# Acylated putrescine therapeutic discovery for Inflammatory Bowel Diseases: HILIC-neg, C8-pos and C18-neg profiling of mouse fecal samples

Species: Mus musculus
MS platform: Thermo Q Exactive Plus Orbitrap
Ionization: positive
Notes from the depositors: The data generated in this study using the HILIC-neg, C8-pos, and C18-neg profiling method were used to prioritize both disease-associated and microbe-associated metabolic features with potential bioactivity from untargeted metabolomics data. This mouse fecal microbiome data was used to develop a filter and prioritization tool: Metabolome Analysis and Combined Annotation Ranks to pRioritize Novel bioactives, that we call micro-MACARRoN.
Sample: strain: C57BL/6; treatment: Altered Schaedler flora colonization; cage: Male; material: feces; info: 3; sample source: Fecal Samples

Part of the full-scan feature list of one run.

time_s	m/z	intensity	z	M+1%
148	278.232	5.0e5	-	-
149	246.206	2.9e5	-	-
150	413.121	3.0e5	-	-
153	476.194	4.4e5	1	29
155	468.249	7.9e5	1	28
156	490.231	5.8e5	1	32
160	481.194	5.9e5	1	26
162	449.154	1.1e6	1	24
162	237.075	1.1e6	-	-
164	238.067	4.6e5	-	-
165	521.159	3.3e5	1	29
169	457.147	4.1e5	1	25
169	447.237	3.6e5	-	-
170	435.165	2.4e5	1	24
170	452.192	3.9e5	-	-
170	439.198	3.8e5	1	23
170	443.168	2.5e5	1	22
172	265.164	3.9e5	-	-
172	287.146	2.9e5	1	15
174	295.105	9.2e5	1	17
174	273.123	8.7e5	1	16
175	437.170	2.9e5	1	25
177	689.268	2.9e5	1	43
178	410.174	3.0e5	-	-
179	640.327	3.9e5	1	25
179	639.324	1.1e6	-	-
179	306.264	5.0e5	1	17
180	403.163	1.1e6	1	24
180	381.180	4.4e5	1	23
180	441.152	4.4e5	1	26
180	385.147	2.9e5	1	21
181	380.192	3.1e5	-	-
181	318.191	2.4e5	-	-
181	533.297	5.8e5	-	-
181	401.160	4.7e5	1	23
182	535.276	4.3e5	1	30
182	843.358	4.0e5	1	47
182	429.173	2.8e5	1	23
182	424.218	2.8e5	1	21
182	255.113	2.8e5	1	17
183	479.158	6.8e5	1	27
184	270.170	3.8e5	1	15
184	598.336	4.8e5	1	40
184	410.239	3.9e5	-	-
184	549.292	1.1e6	1	33
186	609.251	7.2e5	1	29
186	637.226	3.1e5	-	-
186	555.281	2.4e5	-	-
186	512.272	5.3e5	1	36
186	370.244	4.1e5	-	-
186	451.218	4.7e5	1	21
187	511.255	1.2e6	1	15
187	324.217	4.2e5	1	19
187	901.363	6.1e5	1	53
187	568.313	4.6e5	1	36
187	667.237	6.8e5	1	38
187	592.297	4.2e5	1	41
187	448.208	2.6e5	1	30
188	455.217	4.6e5	1	26
188	477.200	3.7e5	1	28
188	233.078	2.5e5	-	-
188	671.258	2.3e5	1	37
188	454.265	5.7e5	1	25
188	272.089	2.7e5	-	-
188	410.254	2.4e5	1	29
189	665.221	2.3e5	1	41
189	556.297	9.5e5	1	31
190	621.313	8.9e5	-	-
190	414.270	5.8e5	1	19
190	339.142	3.1e5	-	-
190	334.186	7.0e5	1	17
191	477.271	6.1e5	1	24
191	606.258	5.8e5	1	32
191	227.125	2.7e5	-	-
192	636.269	1.3e6	1	37
192	517.159	4.3e5	1	33
192	666.280	2.3e5	1	42
193	568.243	4.8e5	1	36
193	320.280	3.5e5	1	20
193	309.087	3.4e5	1	22
193	377.280	2.7e5	1	29
193	589.304	1.3e6	1	38
193	458.296	4.9e5	1	24
193	345.189	8.8e5	-	-
194	324.210	6.2e5	1	15
194	542.318	5.3e5	1	23
194	567.282	4.1e5	1	37
194	897.343	3.3e5	1	57
194	392.218	3.1e5	1	40
194	505.266	9.8e5	1	26
194	514.240	5.8e5	1	33
195	637.216	2.3e5	1	33
195	398.239	4.2e5	1	18
195	527.248	3.7e5	1	29
195	502.323	3.2e5	1	24
196	531.310	8.4e5	1	34
196	616.222	3.1e5	-	-
196	586.343	3.0e5	1	31
197	519.281	4.8e5	-	-
197	625.284	2.8e5	1	31
197	643.295	2.4e5	1	35
197	238.141	3.6e5	-	-
197	622.317	3.0e5	1	23
197	277.128	4.5e5	-	-
197	327.142	3.4e5	-	-
197	354.137	3.2e5	1	22
197	426.203	2.4e5	-	-
198	406.207	4.6e5	1	18
198	442.265	3.1e5	1	21
198	507.273	6.0e5	-	-
198	464.251	4.2e5	1	22
198	487.255	2.8e5	1	26
198	591.301	2.6e5	1	32
198	367.233	2.6e5	-	-
198	384.259	8.0e5	1	17
198	254.173	6.9e5	1	14
198	307.144	2.5e5	1	24
199	252.157	5.7e5	1	15
199	373.235	3.0e5	1	29
199	309.227	2.8e5	-	-
199	337.154	3.8e5	1	23
199	261.110	3.1e5	-	-
199	359.137	2.5e5	-	-
199	546.294	3.0e5	-	-
200	640.318	5.7e5	1	35
200	596.292	8.7e5	1	34
200	268.188	6.1e5	1	16
200	601.247	5.4e5	1	25
200	428.286	1.0e6	1	24
201	728.371	4.2e5	1	38
201	549.137	4.0e5	1	40
201	476.359	3.2e5	1	28
201	494.260	2.8e5	-	-
201	547.348	5.9e5	1	34
201	689.300	5.1e5	1	38
202	651.360	1.1e6	1	36
203	772.397	5.6e5	1	43
203	686.342	3.9e5	1	40
203	704.351	3.3e5	-	-
203	472.312	9.1e5	1	20
203	567.318	8.7e5	1	32
203	561.292	4.9e5	1	32
203	395.216	3.2e5	2	31
203	238.178	2.6e5	-	-
203	509.289	2.5e5	1	34
203	250.178	6.0e5	-	-
203	635.200	2.9e5	1	35
203	334.295	2.4e5	-	-
203	412.254	2.4e5	-	-
204	582.313	2.4e5	-	-
205	512.269	7.1e5	1	39
205	516.338	5.8e5	-	-
205	511.289	5.2e5	1	21
205	367.210	3.6e5	-	-
205	528.232	2.9e5	-	-
205	595.274	5.1e5	1	28
205	569.297	3.0e5	1	31
205	458.229	2.5e5	-	-
205	506.249	1.0e6	1	35
205	625.284	7.7e5	1	34
205	547.313	7.5e5	1	26
205	584.308	3.9e5	-	-
205	523.255	3.4e5	1	26
205	626.338	2.7e5	1	43
205	571.276	2.6e5	1	39
205	398.254	2.4e5	-	-
206	407.203	9.2e5	1	29
206	604.334	5.1e5	1	33
206	503.286	3.7e5	-	-
206	309.206	2.7e5	-	-
206	651.229	1.0e6	1	35
206	520.271	8.2e5	-	-
206	414.194	4.4e5	1	19
206	560.364	4.1e5	1	37
206	640.220	3.4e5	-	-
206	632.786	3.4e5	2	61
206	583.275	3.1e5	1	46
206	624.273	2.3e5	2	55
206	927.934	2.3e5	2	120
206	561.328	8.3e5	1	31
206	635.265	4.5e5	1	45
206	476.239	3.9e5	-	-
206	380.124	2.9e5	-	-
206	610.371	2.5e5	1	40
206	919.419	2.3e5	2	69
206	596.256	8.8e5	1	29
206	515.315	6.4e5	1	37
206	633.349	3.6e5	1	48
207	670.365	3.7e5	1	41
207	601.286	2.9e5	-	-
207	557.297	1.1e6	1	25
207	438.285	9.0e5	-	-
207	542.252	6.1e5	1	36
207	521.274	2.8e5	-	-
207	441.201	2.4e5	1	36
207	553.339	6.9e5	-	-
207	456.281	4.4e5	-	-
207	580.350	3.4e5	-	-
207	599.344	3.2e5	1	48
207	579.279	2.9e5	1	33
